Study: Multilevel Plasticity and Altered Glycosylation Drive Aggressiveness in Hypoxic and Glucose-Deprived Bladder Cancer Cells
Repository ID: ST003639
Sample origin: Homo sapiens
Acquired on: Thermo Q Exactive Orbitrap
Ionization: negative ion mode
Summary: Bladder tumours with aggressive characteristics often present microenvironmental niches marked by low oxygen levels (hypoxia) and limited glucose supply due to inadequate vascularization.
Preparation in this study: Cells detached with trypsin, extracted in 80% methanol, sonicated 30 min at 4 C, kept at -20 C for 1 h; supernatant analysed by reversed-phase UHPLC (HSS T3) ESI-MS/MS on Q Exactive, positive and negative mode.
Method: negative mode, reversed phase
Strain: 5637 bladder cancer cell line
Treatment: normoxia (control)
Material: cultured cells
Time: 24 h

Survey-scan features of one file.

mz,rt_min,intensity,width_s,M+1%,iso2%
182.9800,8.87,1.0e5,64,-,-
182.9299,8.87,9.1e4,57,-,-
295.2286,8.89,2.7e5,15,20,-
181.9892,8.89,2.6e5,47,-,-
117.0198,8.89,7.9e4,27,-,-
184.9925,8.89,7.2e4,155,-,-
291.1610,8.89,5.1e4,52,-,-
538.3527,8.89,4.8e4,15,-,-
534.3215,8.89,4.6e4,5,-,-
568.3638,8.91,3.3e5,7,29,-
213.9957,8.91,9.8e4,31,-,-
101.9799,8.91,7.1e4,62,-,-
777.5506,8.93,2.0e5,138,-,-
585.3540,8.93,5.5e4,5,-,-
872.5656,8.93,4.6e4,71,-,-
299.2600,8.96,4.6e5,9,21,-
433.1416,8.96,1.4e5,5,-,-
103.9722,8.96,7.9e4,107,-,-
210.9837,8.96,5.1e4,145,-,-
121.9432,8.98,1.4e5,132,-,-
211.9467,9.00,1.5e5,46,-,-
264.1613,9.00,1.1e5,23,-,-
347.2600,9.00,1.1e5,5,-,-
323.2601,9.00,6.9e4,9,-,-
269.2130,9.03,3.6e5,8,21,-
282.0628,9.03,9.5e4,43,-,-
109.0398,9.03,4.9e4,117,-,-
118.9173,9.05,5.7e5,60,-,-
249.1501,9.05,3.2e5,5,-,-
250.0563,9.05,2.9e5,57,-,-
146.9607,9.05,1.2e5,33,-,-
182.9211,9.05,7.6e4,116,-,-
263.1659,9.07,6.4e5,8,18,-
548.2989,9.07,1.5e5,7,-,-
258.1506,9.07,1.5e5,7,-,-
580.2366,9.07,5.9e4,5,-,-
565.2893,9.09,1.2e5,7,-,-
112.9907,9.09,7.9e4,19,-,-
543.3069,9.09,7.5e4,7,-,-
146.9750,9.09,6.1e4,22,-,-
130.9995,9.09,4.9e4,15,-,-
480.3469,9.12,1.8e5,14,26,-
182.9739,9.12,1.0e5,15,-,-
112.9777,9.12,8.7e4,16,-,-
146.9549,9.12,6.3e4,19,-,-
853.5814,9.12,4.5e4,98,-,-
263.2024,9.14,9.4e4,8,-,-
791.5657,9.14,7.2e4,119,-,-
218.8766,9.14,5.8e4,62,-,-
299.2028,9.16,4.1e5,5,-,-
297.2443,9.21,4.8e5,29,20,-
174.0016,9.21,1.9e5,69,-,-
225.1862,9.21,1.8e5,12,-,-
213.1861,9.21,1.8e5,15,-,-
251.1331,9.21,6.2e4,15,-,-
333.2213,9.21,6.0e4,14,-,-
146.9721,9.21,4.9e4,26,-,-
585.3541,9.23,3.0e5,8,29,-
558.3349,9.23,1.8e5,8,28,28
345.2444,9.23,1.1e5,5,-,-
249.1866,9.23,7.5e4,7,-,-
636.3515,9.23,6.2e4,8,-,-
190.8427,9.25,7.3e4,28,-,-
192.8402,9.25,6.2e4,41,-,-
243.8998,9.27,3.4e5,45,-,-
245.8953,9.27,1.3e5,41,-,-
216.8808,9.27,1.1e5,56,-,-
182.0681,9.30,2.8e5,130,-,-
358.9737,9.30,1.1e5,483,-,-
176.8744,9.30,5.5e4,48,-,-
145.0499,9.32,3.4e5,7,-,-
257.2129,9.32,1.3e5,10,-,-
403.2503,9.32,9.8e4,5,-,-
258.8196,9.32,5.3e4,30,-,-
259.8169,9.34,2.2e5,24,-,-
506.3264,9.34,1.1e5,8,-,-
211.1340,9.34,8.3e4,7,-,-
112.9805,9.34,6.5e4,31,-,-
360.9710,9.34,6.5e4,77,-,-
219.8456,9.34,5.4e4,33,-,-
255.8228,9.36,6.3e5,29,-,-
171.8311,9.36,5.9e5,72,-,-
109.0510,9.36,4.9e5,116,-,-
119.9461,9.36,4.0e5,135,-,-
269.2130,9.36,3.8e5,7,19,-
136.0621,9.36,2.2e5,123,-,-
201.9060,9.36,1.3e5,71,-,-
377.2740,9.36,7.3e4,131,-,-
562.3534,9.36,6.1e4,7,-,-
256.8225,9.36,4.9e4,26,-,-
213.8794,9.39,6.2e4,33,-,-
128.0345,9.39,5.7e4,161,-,-
816.5793,9.39,4.7e4,100,-,-
253.8274,9.39,4.6e4,24,-,-
257.8198,9.41,6.3e5,26,-,-
225.1862,9.41,2.4e5,7,-,-
222.8300,9.41,6.4e4,24,-,-
224.8271,9.41,5.6e4,33,-,-
346.9291,9.41,4.6e4,39,-,-
173.8286,9.43,1.4e5,71,-,-
392.9349,9.43,7.9e4,44,-,-
154.8681,9.43,6.8e4,42,-,-
394.9320,9.43,5.5e4,61,-,-
185.0815,9.43,4.6e4,126,-,-
201.8020,9.45,2.2e5,30,-,-
116.9314,9.48,7.1e4,30,-,-
532.3040,9.48,6.7e4,5,-,-
157.0112,9.48,6.1e4,125,-,-
527.3118,9.48,5.0e4,14,-,-
153.8680,9.50,5.9e5,42,-,-
319.2287,9.50,2.2e5,7,-,-
275.1661,9.50,1.3e5,16,-,-
594.3796,9.50,1.0e5,12,-,-
549.2940,9.50,6.5e4,7,-,-
155.8650,9.52,3.7e5,52,-,-
193.8154,9.52,1.1e5,29,-,-
157.8621,9.52,6.8e4,41,-,-
529.2825,9.57,2.6e5,4,-,-
299.2600,9.57,9.9e4,7,-,-
406.9504,9.57,9.0e4,56,-,-
370.9923,9.57,5.3e4,129,-,-
156.8654,9.59,5.6e4,63,-,-
106.0401,9.59,4.6e4,131,-,-
125.8993,9.59,4.6e4,15,-,-
182.9968,9.61,8.2e4,68,-,-
283.2287,9.61,5.4e4,90,-,-
146.9712,9.61,4.5e4,20,-,-
372.9893,9.64,9.1e4,360,-,-
404.9533,9.64,4.5e4,41,-,-
373.2606,9.68,1.0e5,7,-,-
374.9864,9.68,5.3e4,131,-,-
112.9805,9.68,5.3e4,37,-,-
293.1410,9.68,4.5e4,57,-,-
321.2443,9.70,8.0e4,5,-,-
408.9475,9.75,7.4e4,37,-,-
239.2020,9.77,1.5e5,10,-,-
423.2766,9.77,1.1e5,4,-,-
299.2599,9.77,8.7e4,7,-,-
251.2022,9.82,6.1e5,5,17,-
277.1816,9.86,2.7e5,12,18,-
552.3689,9.86,1.4e5,12,31,-
549.3149,9.86,4.5e4,8,-,-
187.0133,9.89,5.6e5,127,-,-
576.3343,9.89,1.2e5,10,-,-
554.3849,9.89,7.2e4,12,-,-
136.8978,9.89,5.8e4,34,-,-
277.2180,9.91,3.5e5,15,19,-
531.3342,9.91,2.8e5,5,-,-
239.0600,9.93,6.5e5,5,-,-
165.0404,9.93,2.4e5,7,-,-
223.0286,9.93,1.6e5,7,-,-
240.0589,9.93,8.8e4,5,-,-
334.2246,9.95,1.3e5,7,-,-
307.2055,9.95,9.4e4,7,-,-
356.2065,9.95,9.3e4,7,-,-
455.2257,9.95,8.8e4,7,-,-
339.2163,9.95,7.2e4,7,-,-
371.1544,9.95,4.6e4,7,-,-
295.1898,9.98,2.4e5,5,-,-
312.1802,9.98,2.0e5,5,-,-
323.1905,9.98,1.7e5,5,-,-
230.1400,9.98,1.4e5,96,-,-
112.9981,9.98,7.6e4,63,-,-
273.2079,9.98,7.0e4,4,-,-
218.1035,9.98,5.6e4,99,-,-
133.0133,9.98,5.0e4,72,-,-
281.2494,10.00,6.1e4,130,-,-
256.2369,10.02,5.1e4,142,-,-
285.2443,10.05,6.6e4,5,-,-
125.8991,10.05,6.1e4,31,-,-
118.8988,10.05,4.5e4,57,-,-
128.9961,10.07,2.3e5,121,-,-
299.2599,10.07,7.1e4,9,-,-
136.8977,10.09,8.0e4,8,-,-
265.2181,10.09,5.4e4,5,-,-
323.2601,10.09,4.5e4,8,-,-
363.2108,10.11,6.2e5,5,29,36
511.2302,10.11,2.2e5,4,-,-
134.8773,10.11,4.6e4,43,-,-
297.2443,10.20,6.1e5,11,20,-
150.0666,10.20,1.3e5,171,-,-
321.2056,10.20,1.1e5,9,-,-
338.1961,10.20,1.0e5,7,-,-
349.2062,10.20,8.5e4,12,-,-
112.9804,10.20,7.1e4,23,-,-
360.2404,10.20,6.6e4,12,-,-
172.0024,10.20,6.0e4,78,-,-
230.9865,10.20,4.5e4,112,-,-
718.4202,10.23,1.8e5,4,-,-
885.5529,10.23,1.4e5,32,-,-
795.5531,10.23,1.4e5,51,68,-
764.5582,10.23,1.2e5,56,-,-
307.9947,10.23,9.5e4,46,-,-
529.3187,10.25,3.1e5,5,-,-
365.2474,10.25,3.0e5,5,-,-
366.9856,10.25,1.2e5,83,-,-
367.2446,10.25,1.1e5,8,-,-
301.2182,10.25,7.9e4,5,-,-
576.3196,10.27,1.4e5,4,-,-
160.9350,10.29,2.1e5,79,-,-
